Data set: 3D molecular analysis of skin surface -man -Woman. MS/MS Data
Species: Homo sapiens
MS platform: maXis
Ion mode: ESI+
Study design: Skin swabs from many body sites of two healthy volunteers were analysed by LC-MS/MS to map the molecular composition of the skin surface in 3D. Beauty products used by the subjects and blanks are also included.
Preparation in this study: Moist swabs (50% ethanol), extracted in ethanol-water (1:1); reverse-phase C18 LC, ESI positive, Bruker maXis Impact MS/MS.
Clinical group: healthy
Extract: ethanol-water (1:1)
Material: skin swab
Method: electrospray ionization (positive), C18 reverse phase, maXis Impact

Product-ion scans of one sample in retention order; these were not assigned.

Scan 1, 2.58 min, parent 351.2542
'119.0471' '70'; '138.0876' '71'; '146.0991' '75'; '149.0092' '63'; '178.0306' '59';
'189.0030' '70'; '201.1237' '54'; '205.0938' '54'; '207.1048' '73'; '213.1096' '75';
'225.1079' '70'; '233.0766' '79'; '242.0314' '83'; '248.7923' '84'; '256.2895' '54';
'261.0674' '79'; '301.3287' '67'; '307.0060' '68'; '313.1763' '63'; '320.0485' '57';
'327.1175' '60'; '344.1252' '100'

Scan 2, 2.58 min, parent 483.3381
'123.0410' '67'; '137.0596' '78'; '138.0642' '66'; '145.0595' '64'; '151.0369' '68';
'167.1084' '66'; '183.1080' '71'; '193.9646' '67'; '225.1139' '59'; '229.1533' '59';
'238.0853' '62'; '241.0326' '68'; '249.0686' '68'; '280.1075' '61'; '315.0807' '71';
'316.1322' '80'; '319.0703' '64'; '380.1430' '68'; '419.2436' '72'; '451.1711' '100';
'458.3602' '62'; '473.6903' '59'

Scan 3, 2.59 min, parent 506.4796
'123.0444' '36'; '131.0457' '30'; '151.1005' '36'; '159.0765' '30'; '211.1014' '28';
'215.0632' '30'; '236.2497' '34'; '241.0813' '29'; '255.0010' '36'; '261.1382' '35';
'262.1101' '34'; '266.1394' '51'; '281.1342' '32'; '297.0575' '34'; '319.2196' '30';
'321.1886' '30'; '327.1139' '33'; '356.1697' '49'; '454.9119' '31'; '468.5638' '41';
'489.2862' '100'; '490.2879' '43'

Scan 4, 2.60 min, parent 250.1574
'120.0849' '64'; '129.0218' '79'; '136.0817' '86'; '137.0653' '70'; '144.9828' '86';
'147.0796' '70'; '165.1030' '71'; '172.1175' '80'; '185.0789' '71'; '186.1307' '66';
'189.0139' '71'; '191.0712' '48'; '192.9991' '73'; '201.0052' '57'; '217.0902' '54';
'218.7527' '89'; '230.0729' '86'; '231.0700' '55'; '232.0783' '71'; '233.0844' '100';
'235.1103' '61'; '248.0961' '54'

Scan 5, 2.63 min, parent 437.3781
'123.0487' '77'; '131.0479' '95'; '140.9217' '82'; '165.0491' '64'; '185.1626' '88';
'203.0640' '93'; '225.1137' '64'; '237.1035' '88'; '247.1533' '71'; '250.1214' '73';
'251.0160' '66'; '266.0353' '71'; '284.0339' '79'; '304.0771' '71'; '339.0901' '75';
'345.1332' '96'; '361.8850' '96'; '364.1484' '70'; '418.1113' '75'; '418.2822' '100';
'435.1295' '82'; '435.2581' '86'

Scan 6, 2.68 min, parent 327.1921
'91.0512' '23'; '99.0438' '19'; '113.0563' '22'; '123.0466' '19'; '131.1049' '19';
'148.0464' '26'; '163.0385' '32'; '175.0374' '60'; '176.0392' '20'; '189.0559' '20';
'197.0779' '21'; '206.0666' '20'; '207.1334' '20'; '221.0779' '22'; '236.9781' '22';
'249.2633' '22'; '268.2959' '20'; '285.0008' '23'; '285.2792' '100'; '286.2860' '21';
'288.0726' '22'; '325.1649' '28'

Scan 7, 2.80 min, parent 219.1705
'96.0782' '41'; '99.0420' '45'; '115.0539' '41'; '116.0571' '42'; '119.0124' '53';
'128.0586' '91'; '129.0673' '61'; '131.0459' '42'; '133.0993' '59'; '137.0608' '47';
'140.1365' '49'; '145.0644' '41'; '158.0723' '53'; '159.0766' '46'; '169.0756' '47';
'174.0679' '57'; '175.0749' '100'; '175.1486' '42'; '186.0630' '43'; '189.0989' '65';
'201.0869' '83'; '217.1036' '94'

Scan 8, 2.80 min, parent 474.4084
'104.1032' '54'; '133.0970' '55'; '197.1284' '58'; '213.1266' '72'; '221.1669' '55';
'235.1258' '55'; '244.2034' '73'; '245.1807' '57'; '247.0756' '54'; '253.1299' '70';
'267.1469' '59'; '297.1509' '77'; '343.1662' '100'; '356.0912' '59'; '392.8801' '59';
'413.2695' '65'; '415.2689' '55'; '421.9413' '76'; '428.2497' '62'; '434.1637' '55';
'442.5164' '88'; '471.2255' '58'

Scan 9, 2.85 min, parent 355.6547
'129.1054' '48'; '157.0825' '51'; '169.1207' '44'; '206.0637' '54'; '252.0923' '60';
'289.0798' '44'; '295.1838' '60'; '302.0924' '59'; '303.1932' '63'; '304.0773' '52';
'309.0384' '53'; '311.0916' '80'; '320.1017' '58'; '326.0638' '50'; '327.1822' '57';
'329.0997' '66'; '333.1441' '43'; '348.0525' '43'; '351.2076' '50'; '353.1924' '100';
'354.0136' '46'; '354.0772' '51'

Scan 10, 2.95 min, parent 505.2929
'113.0754' '64'; '128.0653' '72'; '138.1086' '72'; '181.0548' '69'; '191.1400' '100';
'195.1108' '64'; '210.1514' '93'; '213.1799' '72'; '219.0990' '68'; '220.0968' '69';
'233.0068' '69'; '252.9398' '69'; '265.1082' '65'; '321.1620' '69'; '323.9977' '65';
'329.1360' '72'; '401.6803' '75'; '402.1111' '82'; '417.0709' '68'; '443.1609' '74';
'444.1701' '90'; '494.3031' '71'

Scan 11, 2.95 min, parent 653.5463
'137.0607' '67'; '153.1178' '73'; '181.0472' '64'; '189.1261' '70'; '203.0671' '84';
'221.1312' '60'; '246.0756' '67'; '306.1629' '64'; '307.1456' '100'; '308.3848' '75';
'316.1837' '66'; '322.0665' '74'; '327.1689' '74'; '353.1906' '62'; '367.1721' '66';
'435.0802' '60'; '526.1981' '62'; '529.7322' '71'; '554.0532' '78'; '588.3098' '73';
'634.3237' '66'; '651.1826' '60'

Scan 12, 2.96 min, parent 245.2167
'109.0679' '27'; '113.1007' '37'; '122.1433' '39'; '125.0925' '28'; '126.0927' '47';
'135.0761' '24'; '147.1181' '27'; '156.1114' '37'; '167.1032' '32'; '171.1024' '100';
'174.9667' '31'; '176.0607' '24'; '181.1236' '34'; '190.1124' '26'; '191.0574' '50';
'191.1041' '25'; '193.1202' '24'; '202.0531' '37'; '202.8685' '31'; '216.0681' '36';
'227.1259' '48'; '228.1302' '29'
